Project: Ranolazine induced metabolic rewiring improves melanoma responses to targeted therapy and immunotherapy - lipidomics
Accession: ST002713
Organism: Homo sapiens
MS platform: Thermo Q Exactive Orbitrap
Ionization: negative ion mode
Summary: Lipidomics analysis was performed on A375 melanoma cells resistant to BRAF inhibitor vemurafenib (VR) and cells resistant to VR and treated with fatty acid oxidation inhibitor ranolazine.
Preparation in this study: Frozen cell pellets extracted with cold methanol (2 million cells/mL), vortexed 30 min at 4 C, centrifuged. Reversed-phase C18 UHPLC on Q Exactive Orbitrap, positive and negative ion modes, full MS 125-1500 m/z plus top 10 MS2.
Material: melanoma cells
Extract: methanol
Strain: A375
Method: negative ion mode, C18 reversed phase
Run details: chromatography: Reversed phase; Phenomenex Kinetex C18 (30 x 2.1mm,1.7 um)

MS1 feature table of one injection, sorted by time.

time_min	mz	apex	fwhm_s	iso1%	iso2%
2.92	771.9314	6.9e4	3	-	-
2.92	253.1807	4.5e4	16	-	-
2.92	437.3639	3.7e4	7	-	-
2.92	329.1973	3.6e4	7	-	-
2.92	326.3149	3.4e4	4	-	-
2.93	965.5393	1.6e5	4	57	-
2.93	323.2956	9.2e4	3	-	-
2.93	613.5621	8.2e4	5	-	-
2.93	845.5204	6.1e4	5	-	-
2.93	832.5711	4.7e4	8	-	-
2.93	313.2021	4.3e4	28	-	-
2.93	353.3063	4.0e4	5	-	-
2.93	171.0654	3.9e4	3	-	-
2.93	515.2857	3.2e4	7	-	-
2.93	403.2701	3.2e4	4	-	-
2.93	158.1257	3.1e4	5	-	-
2.94	375.2935	8.5e4	10	-	-
2.94	720.9154	7.6e4	6	97	-
2.94	895.5351	7.9e4	4	-	-
2.94	945.5094	6.8e4	2	-	-
2.94	797.5330	6.1e4	5	-	-
2.94	772.4342	4.6e4	4	-	-
2.96	796.5173	6.9e4	11	-	-
2.96	253.1445	3.7e4	12	-	-
2.97	775.9524	7.1e4	2	-	-
2.97	256.1999	4.9e4	12	-	-
2.97	917.5377	1.3e5	3	-	-
2.97	135.8936	1.0e5	5	-	-
2.97	200.8583	8.0e4	10	-	-
2.97	161.9126	4.6e4	9	-	-
2.97	197.1177	4.4e4	6	-	-
2.99	671.4661	1.5e5	4	-	-
2.99	808.5705	1.2e5	6	41	-
2.99	187.1332	4.2e4	11	-	-
2.99	157.0972	3.9e4	2	-	-
2.99	479.4106	3.7e4	5	-	-
2.99	250.1447	3.5e4	6	-	-
2.99	935.4595	1.5e5	3	53	-
2.99	466.4349	1.1e5	15	-	-
2.99	607.5676	8.2e4	24	-	-
2.99	873.4593	7.5e4	4	-	-
2.99	662.4771	7.4e4	2	-	-
2.99	327.1813	5.8e4	26	-	-
2.99	983.4602	5.8e4	6	-	-
2.99	659.5112	5.4e4	3	-	-
2.99	385.2597	5.4e4	4	-	-
2.99	623.5260	4.8e4	7	-	-
3.00	856.5114	1.0e5	4	-	-
3.00	915.6021	9.0e4	3	-	-
3.00	943.5537	9.0e4	6	-	-
3.00	798.5318	7.9e4	10	-	-
3.00	517.2654	7.5e4	10	-	-
3.00	659.4664	7.3e4	5	-	-
3.00	553.4840	5.0e4	14	-	-
3.00	799.5471	4.5e4	2	-	-
3.00	427.3063	4.4e4	4	-	-
3.00	637.5415	3.6e4	6	-	-
3.01	431.2292	1.2e5	115	-	-
3.01	449.2945	1.2e5	23	33	-
3.01	637.5779	8.8e4	24	-	-
3.01	593.5151	8.8e4	19	-	-
3.01	227.1285	8.7e4	45	-	-
3.01	481.4629	6.1e4	10	-	-
3.01	485.2759	6.1e4	7	-	-
3.01	367.2854	5.8e4	12	-	-
3.01	239.0922	5.2e4	25	-	-
3.01	503.2862	4.9e4	22	-	-
3.01	340.3303	4.1e4	8	-	-
3.01	495.4055	3.6e4	6	-	-
3.02	707.4283	1.5e5	4	38	-
3.02	659.3722	1.5e5	3	65	-
3.02	783.3795	1.2e5	4	-	-
3.02	299.1865	1.1e5	44	-	-
3.02	479.4473	7.2e4	15	-	-
3.02	441.2129	4.1e4	8	-	-
3.03	148.0756	8.1e4	24	-	-
3.03	228.1602	7.7e4	16	-	-
3.03	451.3794	5.0e4	7	-	-
3.04	824.5438	1.5e5	10	-	-
3.04	959.5234	1.1e5	9	115	-
3.04	551.5045	1.1e5	8	-	-
3.04	363.3271	8.7e4	3	-	-
3.04	747.9395	7.5e4	3	-	-
3.04	581.5153	6.7e4	13	-	-
3.04	1410.8497	6.3e4	4	-	-
3.04	301.2021	5.4e4	22	-	-
3.04	475.2909	4.8e4	4	-	-
3.05	1207.7690	1.1e5	6	-	-
3.05	746.5349	7.8e4	5	-	-
3.05	765.5037	6.8e4	3	-	-
3.05	489.2704	6.7e4	40	-	-
3.05	433.2076	6.6e4	28	-	-
3.05	988.4902	5.9e4	6	-	-
3.06	285.2075	1.2e5	121	-	-
3.06	760.9469	1.0e5	5	122	-
3.06	969.5644	8.8e4	5	-	-
3.06	215.1648	5.7e4	19	-	-
3.06	563.5046	5.4e4	9	-	-
3.06	215.1283	4.4e4	8	-	-
3.06	257.2122	4.4e4	10	-	-
3.07	1082.6844	1.4e5	4	-	-
3.07	173.1174	6.2e4	41	-	-
3.07	313.2021	3.9e4	7	-	-
3.08	945.5686	1.2e5	4	55	-
3.08	351.3269	7.4e4	3	-	-
3.08	271.1552	5.8e4	8	-	-
3.08	403.2337	5.5e4	12	-	-
3.08	171.0192	4.6e4	119	-	-
3.08	533.2971	4.6e4	10	-	-
3.09	686.4772	1.6e5	5	-	-
3.09	1247.8005	1.4e5	4	62	-
3.09	888.4765	1.3e5	4	-	-
3.09	1450.8812	1.3e5	4	71	-
3.09	283.1918	1.0e5	54	-	-
3.09	722.5346	9.4e4	3	-	-
3.09	519.3907	8.1e4	14	-	-
3.09	756.5625	7.8e4	3	-	-
3.09	577.5204	7.6e4	11	-	-
3.09	325.2386	6.8e4	19	-	-
3.09	207.1385	6.6e4	21	-	-
3.09	333.1555	6.4e4	38	-	-
3.09	224.0272	6.3e4	8	-	-
3.09	385.2232	6.2e4	29	-	-
3.09	355.2128	6.2e4	19	-	-
3.09	333.1919	4.9e4	4	-	-
3.11	325.0786	9.0e4	12	-	-
3.11	633.4875	8.8e4	3	-	-
3.11	269.1759	6.1e4	36	-	-
3.12	860.6095	1.6e5	4	-	-
3.12	409.3112	8.2e4	3	-	-
3.13	846.5483	1.3e5	3	-	-
3.13	154.0863	9.0e4	12	-	-
3.13	228.1602	7.8e4	4	-	-
3.13	269.1507	5.7e4	7	-	-
3.15	271.1917	7.7e4	50	-	-
3.15	341.1607	6.6e4	28	-	-
3.15	136.0755	5.5e4	25	-	-
3.15	675.4982	1.6e5	6	-	-
3.15	700.4972	1.2e5	9	-	-
3.15	795.5389	1.1e5	2	-	-
3.15	662.4765	9.3e4	2	-	-
3.15	137.0708	7.9e4	14	-	-
3.15	373.2235	5.6e4	28	-	-
3.16	701.5137	1.2e5	9	-	-
3.16	371.2077	1.0e5	44	-	-
3.16	382.3774	8.1e4	3	-	-
3.16	461.2760	6.8e4	13	-	-
3.16	297.1344	6.6e4	32	-	-
3.16	153.0910	5.9e4	38	-	-
3.18	313.0787	1.4e5	17	-	-
3.18	415.2341	1.3e5	43	-	-
3.18	635.5622	1.3e5	18	-	-
3.18	273.0982	1.1e5	41	-	-
3.18	521.4940	1.1e5	12	-	-
3.18	679.6245	1.0e5	14	-	-
3.18	360.2392	1.0e5	9	-	-
3.18	547.5102	9.5e4	3	-	-
3.18	623.5623	9.5e4	9	-	-
3.18	501.2707	9.0e4	20	-	-
3.18	735.6865	8.6e4	6	-	-
3.18	523.5099	8.3e4	8	-	-
3.18	477.2704	8.0e4	26	-	-
3.18	357.1558	7.8e4	15	-	-
3.18	311.2230	7.4e4	44	-	-
3.18	317.1243	6.9e4	7	-	-
3.18	313.1295	6.2e4	39	-	-
3.18	614.3588	1.6e5	4	-	-
3.18	357.1925	1.4e5	117	-	-
3.18	721.6719	1.3e5	15	-	-
3.18	619.5675	1.2e5	8	-	-
3.18	593.5521	1.2e5	8	-	-
3.18	473.2825	1.2e5	30	-	-
3.18	827.5638	1.0e5	7	-	-
3.18	401.2183	1.0e5	50	-	-
3.18	445.2445	9.6e4	44	-	-
3.18	691.6620	9.1e4	9	-	-
3.18	1128.7325	9.0e4	8	-	-
3.18	523.4732	8.8e4	17	-	-
3.18	539.3261	8.6e4	17	-	-
3.18	445.2081	8.5e4	7	-	-
3.18	375.2031	8.0e4	109	-	-
3.18	399.2387	7.8e4	24	-	-
3.18	649.6146	7.6e4	12	-	-
3.18	485.2760	7.3e4	3	-	-
3.18	243.0872	7.1e4	7	-	-
3.18	311.2594	7.1e4	14	-	-
3.18	285.1708	6.9e4	21	-	-
3.18	565.5203	6.7e4	37	-	-
3.20	784.5957	1.5e5	5	-	-
3.20	677.6094	1.4e5	6	54	-
3.20	563.5410	1.2e5	10	-	-
3.20	732.4971	1.1e5	6	-	-
3.20	383.2805	1.0e5	37	-	-
3.20	413.2183	9.3e4	46	-	-
3.20	467.4107	9.3e4	10	-	-
3.20	419.2291	8.5e4	42	-	-
3.20	303.1814	8.0e4	14	-	-
3.20	365.1639	8.0e4	20	-	-
3.20	345.1920	6.7e4	13	-	-
3.20	515.2861	6.6e4	10	-	-
3.20	385.2597	6.3e4	14	-	-
3.20	427.2337	5.4e4	12	-	-
3.21	1142.2446	1.2e5	5	-	-
3.21	726.5088	8.5e4	3	-	-
3.21	359.2078	8.4e4	26	-	-
3.21	459.2603	8.2e4	37	-	-
3.23	1498.0835	1.3e5	6	90	-
3.23	461.2397	1.1e5	43	-	-
3.25	373.1874	1.5e5	123	-	-
3.25	585.4856	1.2e5	6	-	-
3.25	707.6193	9.5e4	8	-	-
3.27	1480.0750	1.4e5	6	85	-
3.27	515.4316	1.2e5	6	-	-
3.29	1450.0787	1.1e5	5	-	-
3.29	665.6095	1.0e5	10	-	-
3.29	327.1451	9.9e4	25	-	-
3.29	415.1982	9.2e4	106	-	-
3.29	283.1193	8.9e4	102	-	-
3.29	481.4265	8.9e4	22	-	-
3.29	373.1503	7.9e4	12	-	-
3.29	283.1552	7.9e4	39	-	-
3.29	487.2550	5.6e4	9	-	-
3.30	696.4947	1.6e5	8	-	-
3.30	824.5422	1.6e5	9	-	-
3.30	842.4650	1.5e5	6	-	-
3.30	704.5216	9.4e4	9	-	-
3.30	299.1137	8.7e4	23	-	-
3.30	399.2024	7.5e4	26	-	-
3.30	835.5819	7.5e4	5	-	-
3.30	153.1022	7.1e4	6	-	-
3.32	719.6568	1.5e5	10	-	-
3.32	229.1445	1.2e5	125	-	-
3.32	848.5422	1.1e5	8	-	-
3.32	830.5322	8.4e4	8	-	-
3.32	224.0275	8.1e4	10	-	-
3.32	357.1556	7.1e4	4	-	-
3.34	676.5265	1.1e5	6	-	-
3.34	605.5880	9.9e4	6	-	-
3.34	763.7188	9.7e4	9	-	-
3.34	457.2811	9.3e4	27	-	-
3.34	547.4224	8.8e4	13	-	-
3.34	399.2389	8.4e4	13	-	-
3.34	519.3907	7.3e4	7	-	-
3.34	777.6979	6.1e4	9	-	-
3.35	475.2551	8.3e4	47	-	-
3.35	1479.1162	7.5e4	6	-	-
3.35	287.1502	7.1e4	46	-	-
3.35	733.7082	6.8e4	10	-	-
3.36	1494.0893	1.5e5	8	101	98
3.36	1468.0733	1.4e5	9	92	-
3.36	201.0765	1.1e5	98	-	-
3.36	688.5273	1.1e5	7	-	-
3.36	1446.0931	9.4e4	5	-	-
3.36	341.1970	9.2e4	30	-	-
3.38	829.5352	1.3e5	12	-	-
3.38	359.1719	1.3e5	105	-	-
3.38	814.6416	1.2e5	7	-	-
3.38	259.1552	1.2e5	49	-	-
3.38	417.2138	1.2e5	105	-	-
3.38	594.3754	1.1e5	14	-	-
3.38	225.1133	8.8e4	86	-	-
3.38	775.7548	8.5e4	7	-	-
3.38	443.2288	8.3e4	29	-	-
3.38	473.2393	8.1e4	31	-	-
3.38	385.1875	7.8e4	114	-	-
3.38	361.1871	7.2e4	8	-	-
3.38	317.1969	6.4e4	8	-	-
3.40	897.6417	1.6e5	10	-	-
3.40	835.6217	1.3e5	12	-	-
3.40	922.6537	1.3e5	8	-	-
3.40	856.6419	1.3e5	7	-	-
3.40	371.1718	9.0e4	111	-	-
3.40	313.2387	8.6e4	72	-	-
3.40	761.7037	7.7e4	7	-	-
3.40	297.1345	7.5e4	11	-	-
3.40	635.6317	7.1e4	4	-	-
3.42	886.6558	1.5e5	5	-	-
3.42	301.1659	1.0e5	53	-	-
3.42	315.1817	9.3e4	127	-	-
3.42	429.2135	8.8e4	113	-	-
3.42	1132.7747	8.2e4	6	-	-
3.42	325.0785	7.6e4	9	-	-
3.44	797.6543	1.4e5	5	-	-
3.44	1134.7870	1.4e5	6	-	-
3.44	924.6727	1.1e5	7	-	-
3.44	341.2334	1.0e5	61	-	-
3.44	387.1664	9.0e4	8	-	-
3.44	445.2089	7.2e4	83	-	-
3.44	153.0910	6.4e4	4	-	-
3.45	705.6760	1.6e5	7	-	-
3.45	908.6751	1.3e5	5	-	-
3.45	882.6603	1.2e5	6	-	-
3.45	638.5729	7.9e4	4	-	-
3.47	886.7075	1.0e5	4	-	-
3.47	1369.9190	1.0e5	3	-	-
3.47	639.5221	8.6e4	5	-	-
3.48	926.6866	1.4e5	3	67	-
3.48	885.7177	1.1e5	8	-	-
3.48	823.6145	1.0e5	10	-	-
3.49	618.5828	1.4e5	4	-	-
3.49	690.6045	1.4e5	6	-	-
3.49	1421.9495	1.3e5	5	97	-
3.49	950.6894	1.1e5	8	86	-
3.49	664.5899	1.1e5	4	-	-
3.50	799.6668	1.4e5	4	-	-
3.50	882.7050	1.4e5	6	65	-
3.50	1447.9647	1.1e5	6	83	-
3.50	812.6183	7.6e4	2	-	-
3.51	667.5527	1.3e5	6	-	-
3.51	654.6036	1.1e5	5	-	-
3.51	861.6780	1.0e5	3	-	-
3.51	899.7279	9.1e4	3	-	-
3.51	858.6595	8.0e4	2	-	-
3.52	896.7207	1.6e5	4	88	-
3.52	1385.9497	1.5e5	3	83	-
3.52	669.5802	1.5e5	3	-	-
3.52	910.6930	8.0e4	5	-	-
3.52	886.6921	8.0e4	7	-	-
3.52	724.6488	6.8e4	7	-	-
3.53	757.6256	1.6e5	4	-	-
3.53	1105.8266	1.3e5	5	-	-
3.53	747.7244	1.2e5	8	-	-
3.53	705.5699	1.1e5	7	-	-
3.53	894.7132	1.1e5	4	-	-
3.53	632.5983	1.1e5	4	-	-
3.54	1118.3312	1.5e5	4	104	-
3.54	712.4869	1.4e5	4	-	-
3.54	1437.9815	1.2e5	5	78	-
3.54	613.5419	8.1e4	4	-	-
3.55	814.6350	1.6e5	4	-	-
3.55	730.6475	1.6e5	3	-	-
3.55	667.6089	1.6e5	5	-	-
3.55	1387.9644	1.3e5	4	97	74
3.55	1475.9957	8.9e4	3	-	-
3.57	713.4942	1.5e5	3	56	-
3.57	790.5638	1.4e5	12	65	-
3.57	1478.0103	1.2e5	4	75	55
3.57	1107.8388	6.9e4	3	-	-
3.57	887.6926	6.8e4	4	-	-
3.58	1132.8461	6.8e4	3	-	-
3.59	888.7077	1.4e5	7	58	-
3.59	670.5946	1.3e5	3	-	-
3.59	359.2084	6.7e4	70	-	-
3.59	898.7362	1.6e5	6	-	-
3.59	157.0975	8.0e4	56	-	-
3.59	433.2454	6.5e4	69	-	-
3.59	443.2294	6.0e4	69	-	-
3.59	934.6962	5.3e4	8	-	-
3.60	701.4959	7.4e4	3	84	-
3.60	459.2610	6.6e4	69	-	-
3.60	325.3118	5.8e4	70	-	-
3.60	790.7740	5.8e4	5	-	-
3.60	850.6701	4.9e4	3	-	-
3.61	956.7340	1.5e5	5	66	-
3.61	686.5582	1.0e5	3	-	-
3.61	136.8905	1.0e5	11	-	-
3.61	431.1934	6.7e4	70	-	-
3.61	1468.0287	5.6e4	2	-	-
3.61	397.3330	5.2e4	69	-	-
3.62	732.6634	1.5e5	3	53	-
3.62	1444.0231	1.3e5	5	75	-
3.62	735.6167	7.1e4	2	-	-
3.62	933.6913	6.5e4	6	-	-
3.62	666.6387	6.2e4	2	-	-
3.62	365.2191	5.7e4	11	-	-
3.62	789.7712	9.0e4	7	-	-
3.63	577.5936	1.4e5	7	-	-
3.64	479.4838	5.2e4	4	-	-
3.64	725.6429	9.6e4	3	-	-
3.64	794.5452	7.2e4	11	-	-
3.64	303.1820	4.6e4	66	-	-
3.65	831.8188	6.0e4	7	79	-
3.65	1025.8293	5.8e4	4	-	-
3.65	390.2954	3.5e4	10	-	-
3.66	958.7495	1.5e5	5	60	-
3.66	932.7319	1.4e5	5	49	-
3.66	578.5971	7.1e4	5	-	-
3.67	736.6838	1.4e5	3	52	-
3.67	591.6095	1.3e5	6	45	-
3.68	801.8083	1.3e5	6	57	-
3.68	763.6473	8.1e4	3	-	-
3.68	694.6720	8.1e4	3	-	-
3.68	739.6620	4.2e4	2	-	-
3.71	1027.8445	6.6e4	3	-	-
3.71	873.8661	4.8e4	6	63	-
3.71	192.1027	2.9e4	7	-	-
3.71	765.6630	1.3e5	3	57	-
3.71	619.6412	9.5e4	6	54	-
3.72	633.6570	9.7e4	7	43	-
3.73	181.0978	6.7e4	47	-	-
3.73	155.0818	3.8e4	35	-	-
3.73	207.1138	4.9e4	38	-	-
3.73	255.1354	4.6e4	38	-	-
3.73	265.1563	3.7e4	4	-	-
3.73	227.1403	3.7e4	23	-	-
3.73	197.0929	3.6e4	35	-	-
3.73	284.1620	3.3e4	9	-	-
3.74	843.8557	8.0e4	8	-	-
3.75	915.9141	3.6e4	4	-	-
3.76	844.8593	4.9e4	6	-	-
